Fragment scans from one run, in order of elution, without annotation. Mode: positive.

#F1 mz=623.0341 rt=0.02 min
m=331.955 h=130
m=393.969 h=229
m=413.976 h=146
m=415.972 h=147
m=455.987 h=235
m=475.993 h=254
m=477.987 h=397
m=540.006 h=999
m=558.019 h=381
m=623.032 h=964

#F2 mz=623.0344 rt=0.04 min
m=393.969 h=221
m=413.976 h=156
m=415.971 h=126
m=455.986 h=165
m=475.995 h=226
m=477.989 h=407
m=540.006 h=999
m=541.010 h=150
m=558.018 h=346
m=623.033 h=924

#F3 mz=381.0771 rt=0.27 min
m=134.995 h=94
m=159.028 h=105
m=181.011 h=68
m=185.962 h=229
m=202.069 h=83
m=203.053 h=772
m=217.070 h=229
m=218.064 h=93
m=228.117 h=86
m=379.119 h=999

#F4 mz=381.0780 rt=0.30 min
m=137.056 h=40
m=169.984 h=42
m=173.032 h=59
m=199.986 h=84
m=203.052 h=999
m=204.056 h=45
m=217.069 h=171
m=218.074 h=49
m=379.037 h=48
m=379.119 h=620

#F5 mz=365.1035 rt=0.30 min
m=161.030 h=48
m=202.048 h=54
m=203.053 h=180
m=208.012 h=63
m=226.023 h=78
m=227.025 h=52
m=235.049 h=50
m=238.019 h=53
m=291.018 h=142
m=365.105 h=999

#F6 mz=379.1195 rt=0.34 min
m=113.061 h=32
m=139.044 h=35
m=164.102 h=33
m=175.128 h=34
m=211.031 h=35
m=217.024 h=32
m=217.070 h=218
m=244.071 h=54
m=252.991 h=34
m=379.120 h=999

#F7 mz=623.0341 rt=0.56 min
m=331.954 h=132
m=393.968 h=298
m=413.974 h=139
m=415.970 h=144
m=455.989 h=189
m=475.994 h=271
m=477.986 h=414
m=540.006 h=999
m=558.016 h=377
m=623.032 h=914

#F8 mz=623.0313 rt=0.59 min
m=331.957 h=137
m=393.970 h=233
m=413.977 h=162
m=415.974 h=196
m=455.986 h=189
m=475.992 h=248
m=477.988 h=417
m=540.005 h=999
m=558.017 h=345
m=623.033 h=903

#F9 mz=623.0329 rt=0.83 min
m=331.951 h=135
m=393.969 h=224
m=413.974 h=168
m=415.972 h=113
m=455.986 h=205
m=475.991 h=214
m=477.988 h=375
m=540.006 h=999
m=558.015 h=347
m=623.033 h=916

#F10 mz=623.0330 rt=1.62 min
m=393.969 h=232
m=413.975 h=175
m=415.973 h=143
m=455.986 h=205
m=475.995 h=254
m=477.989 h=417
m=540.006 h=999
m=541.009 h=122
m=558.018 h=396
m=623.031 h=920

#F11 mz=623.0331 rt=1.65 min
m=393.971 h=266
m=413.979 h=168
m=415.969 h=201
m=455.989 h=234
m=475.994 h=210
m=477.990 h=384
m=540.008 h=999
m=541.004 h=145
m=558.015 h=322
m=623.033 h=955

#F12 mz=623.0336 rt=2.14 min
m=331.951 h=125
m=393.971 h=255
m=413.974 h=153
m=415.971 h=141
m=455.986 h=204
m=475.995 h=233
m=477.990 h=459
m=540.006 h=999
m=558.017 h=376
m=623.032 h=877

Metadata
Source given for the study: animalia
Instrument: maXis
Preparation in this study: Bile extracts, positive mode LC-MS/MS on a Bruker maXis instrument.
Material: bile
Method: positive mode LC-MS/MS, maXis
Data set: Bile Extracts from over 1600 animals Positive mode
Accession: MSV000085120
